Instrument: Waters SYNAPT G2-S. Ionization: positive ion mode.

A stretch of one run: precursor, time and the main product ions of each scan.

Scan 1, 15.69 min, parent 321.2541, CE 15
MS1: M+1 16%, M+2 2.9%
            Ion m/z  Relative intensity
            147.118                  49
            148.876                  40
            158.097                  37
            170.105                  67
            171.114                  42
            183.114                  52
            195.115                  57
            208.130                  38
            209.133                  63
            251.180                  35
            262.167                  39
            270.833                  60
            305.217                  35
            321.258                 100

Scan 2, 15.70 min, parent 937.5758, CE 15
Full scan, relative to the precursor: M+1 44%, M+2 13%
            Ion m/z  Relative intensity
            108.968                   4
            488.262                 100
            488.274                  53
            489.261                  15
            489.276                  24
            490.258                   5
            899.626                  20
            900.632                  15
            921.612                   8
            937.569                  55
            937.589                  15

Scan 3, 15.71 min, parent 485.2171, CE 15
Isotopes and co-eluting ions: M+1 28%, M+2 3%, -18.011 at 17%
            Ion m/z  Relative intensity
            109.982                  25
            226.043                  25
            280.085                  28
            353.163                  16
            408.164                  14
            408.260                  16
            439.212                  22
            447.240                  23
            452.248                  16
            461.254                  14
            468.176                  62
            470.251                  25
            470.827                  23
            485.217                 100

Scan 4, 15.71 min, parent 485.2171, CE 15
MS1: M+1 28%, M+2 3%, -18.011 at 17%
            Ion m/z  Relative intensity
            333.127                  32
            349.159                  21
            401.244                  22
            406.241                  40
            409.248                  15
            414.490                  17
            426.263                  19
            440.217                  16
            440.227                  15
            452.244                  35
            468.174                  16
            469.181                  16
            485.210                  47
            485.221                 100

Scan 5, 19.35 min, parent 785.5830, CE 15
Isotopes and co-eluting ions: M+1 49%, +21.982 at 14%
            Ion m/z  Relative intensity
            275.199                   5
            357.275                 100
            358.278                  21

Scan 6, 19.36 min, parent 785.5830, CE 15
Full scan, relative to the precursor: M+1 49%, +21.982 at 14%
            Ion m/z  Relative intensity
            339.266                   5
            357.274                 100
            358.279                  23

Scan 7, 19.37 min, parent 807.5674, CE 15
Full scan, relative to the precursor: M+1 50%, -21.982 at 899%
            Ion m/z  Relative intensity
            415.277                 100
            416.280                  37
            556.013                   4
            577.919                   7

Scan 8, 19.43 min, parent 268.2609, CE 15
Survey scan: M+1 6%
            Ion m/z  Relative intensity
             92.054                  40
             93.060                  24
            122.153                  36
            130.874                  23
            145.846                  27
            171.077                  24
            178.076                  36
            183.024                  30
            225.035                  35
            234.141                  47
            241.066                  31
            242.211                  28
            254.129                  23
            268.261                 100

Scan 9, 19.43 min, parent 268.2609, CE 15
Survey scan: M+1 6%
            Ion m/z  Relative intensity
            123.075                  18
            135.091                  59
            167.897                  16
            168.920                  16
            186.881                  16
            192.092                  20
            214.261                  18
            221.038                  18
            254.144                  17
            268.260                 100

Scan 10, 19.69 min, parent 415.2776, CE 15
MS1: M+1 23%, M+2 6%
            Ion m/z  Relative intensity
            121.099                  11
            161.131                  16
            213.157                   8
            229.143                   8
            243.208                  11
            286.783                  11
            377.968                   9
            378.219                  10
            388.980                  18
            396.268                   9
            396.324                   7
            413.651                  31
            415.278                 100

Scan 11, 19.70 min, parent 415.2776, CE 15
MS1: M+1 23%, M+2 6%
            Ion m/z  Relative intensity
            106.072                  47
            192.018                  41
            197.085                  41
            215.815                  98
            286.228                  55
            347.236                  39
            386.684                  45
            415.278                 100

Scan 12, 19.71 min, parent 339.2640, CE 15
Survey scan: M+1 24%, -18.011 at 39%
            Ion m/z  Relative intensity
            146.072                  60
            164.933                  64
            169.099                  62
            171.120                  45
            192.042                  69
            202.165                  74
            203.936                  38
            219.120                  39
            260.203                  26
            265.192                  37
            304.797                  33
            321.254                  98
            323.264                  33
            339.267                 100

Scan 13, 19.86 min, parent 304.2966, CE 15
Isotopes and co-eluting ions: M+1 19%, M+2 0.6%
            Ion m/z  Relative intensity
             51.044                   8
             53.908                   7
             56.037                   8
             75.071                  11
             88.049                  17
             91.054                  28
            115.092                  10
            156.958                  15
            212.237                  21
            264.092                  15
            265.794                  11
            283.353                   7
            292.849                   9
            304.298                 100

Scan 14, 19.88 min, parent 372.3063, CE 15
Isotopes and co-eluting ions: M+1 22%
            Ion m/z  Relative intensity
             85.028                  62
            144.097                  40
            144.104                  33
            255.222                  30
            255.235                  55
            256.228                  50
            260.130                  32
            290.887                  32
            314.237                  25
            342.889                  27
            372.310                 100

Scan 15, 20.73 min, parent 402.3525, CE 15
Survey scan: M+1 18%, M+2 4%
            Ion m/z  Relative intensity
            261.936                   5
            283.260                 100
            284.264                  24
            285.264                   6
            371.912                   4
            391.389                   4
            402.356                  14

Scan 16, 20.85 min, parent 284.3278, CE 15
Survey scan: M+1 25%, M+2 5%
            Ion m/z  Relative intensity
             81.094                   4
            125.839                   5
            134.049                   2
            180.010                   7
            184.030                   3
            185.073                   3
            188.014                   2
            195.244                   3
            204.017                   5
            243.823                   2
            244.105                   4
            254.035                   3
            262.991                   2
            284.328                 100

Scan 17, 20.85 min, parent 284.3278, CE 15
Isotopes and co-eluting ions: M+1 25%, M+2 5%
            Ion m/z  Relative intensity
            115.964                   2
            135.114                   2
            147.023                   2
            154.065                   4
            160.807                   2
            172.184                   2
            179.035                   2
            194.064                   3
            222.994                   3
            229.279                   5
            242.076                   2
            258.060                   2
            268.102                   2
            284.327                 100

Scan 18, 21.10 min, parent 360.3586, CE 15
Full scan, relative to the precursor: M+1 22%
            Ion m/z  Relative intensity
             91.053                  63
             95.936                  25
            117.067                  72
            117.071                  24
            119.083                 100
            119.088                  69
            120.090                  29
            159.871                  27
            237.070                  25
            239.139                  73
            242.279                  34
            258.741                  42
            327.298                  27
            342.229                  53

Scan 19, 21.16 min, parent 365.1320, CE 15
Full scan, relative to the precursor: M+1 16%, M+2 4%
            Ion m/z  Relative intensity
             81.069                  40
            121.138                  40
            163.200                  34
            184.824                  40
            270.219                  46
            285.138                  40
            301.050                  44
            302.136                  40
            307.837                  51
            321.100                  40
            336.965                  41
            354.141                  51
            354.248                  42
            365.132                 100

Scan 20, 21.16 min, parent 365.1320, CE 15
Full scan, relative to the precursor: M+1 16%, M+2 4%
            Ion m/z  Relative intensity
            143.069                  41
            224.062                 100
            229.186                  62
            305.890                  59
            306.677                  54
            317.212                  41
            324.324                  83
            350.975                  43
            356.253                  62
            365.132                  46

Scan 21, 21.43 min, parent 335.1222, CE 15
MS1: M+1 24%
            Ion m/z  Relative intensity
             85.052                  35
            120.035                  38
            121.100                  40
            172.111                  44
            182.929                  38
            193.833                  35
            244.928                  38
            260.165                  38
            263.180                  96
            266.963                 100
            277.143                  44
            283.293                  38
            290.758                  46
            307.797                  38

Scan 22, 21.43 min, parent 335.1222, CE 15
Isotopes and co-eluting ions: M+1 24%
            Ion m/z  Relative intensity
             78.926                  42
            278.246                  79
            335.120                 100

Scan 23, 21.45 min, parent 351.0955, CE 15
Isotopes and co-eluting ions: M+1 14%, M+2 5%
            Ion m/z  Relative intensity
             71.079                 100
             97.856                  81
            116.928                  63
            135.080                  46
            162.016                  44
            187.883                  91
            190.181                  46
            224.800                  68
            231.055                  46
            256.280                  63
            289.287                  47
            302.343                  54
            307.096                  46
            337.054                  44

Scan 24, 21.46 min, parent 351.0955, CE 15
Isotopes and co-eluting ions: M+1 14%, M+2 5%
            Ion m/z  Relative intensity
             95.083                  70
            114.038                  83
            151.120                  65
            169.031                 100
            185.976                  74
            198.015                  74
            224.948                  96
            240.061                  74
            281.937                  83
            321.897                  65

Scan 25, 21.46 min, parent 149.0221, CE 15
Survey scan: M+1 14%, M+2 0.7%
            Ion m/z  Relative intensity
             82.936                  42
             96.112                  42
            112.919                  39
            118.084                  76
            121.026                  74
            121.953                  76
            123.115                 100
            124.958                  84

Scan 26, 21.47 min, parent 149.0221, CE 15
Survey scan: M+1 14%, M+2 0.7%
            Ion m/z  Relative intensity
             64.479                  70
             83.319                  70
             91.838                 100
            103.439                  50
            121.024                  47
            121.028                  89

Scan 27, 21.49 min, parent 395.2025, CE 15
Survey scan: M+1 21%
            Ion m/z  Relative intensity
             55.017                  77
             87.906                  73
            103.037                  63
            168.063                  46
            215.035                  60
            217.046                  50
            221.061                  60
            224.169                 100
            225.112                  58
            274.016                  67
            283.167                  46
            335.918                  44
            346.358                  79
            363.183                  46

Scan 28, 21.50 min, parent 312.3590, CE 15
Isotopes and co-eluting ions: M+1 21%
            Ion m/z  Relative intensity
             91.056                   4
             92.059                   9
             95.087                   4
             98.059                   5
            102.065                   4
            121.029                   4
            149.022                  15
            156.850                   5
            180.118                   4
            191.093                   6
            221.194                   4
            267.774                   4
            297.715                   6
            312.359                 100

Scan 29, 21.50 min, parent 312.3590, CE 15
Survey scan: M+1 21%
            Ion m/z  Relative intensity
             74.033                   3
             91.053                  10
            123.085                   2
            143.087                   6
            147.117                   2
            149.021                  24
            151.057                   3
            163.904                   3
            207.078                   2
            222.102                   2
            228.860                   3
            257.102                   3
            266.163                   5
            312.359                 100

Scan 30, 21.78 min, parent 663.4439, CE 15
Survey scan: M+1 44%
            Ion m/z  Relative intensity
            327.076                  45
            383.135                  59
            439.194                  45
            439.203                  96
            440.203                  27
            495.257                  64
            495.269                  62
            496.264                 100
            497.273                  27
            551.327                  67
            552.325                  31
            607.386                  91
            608.389                  36
            663.439                  59
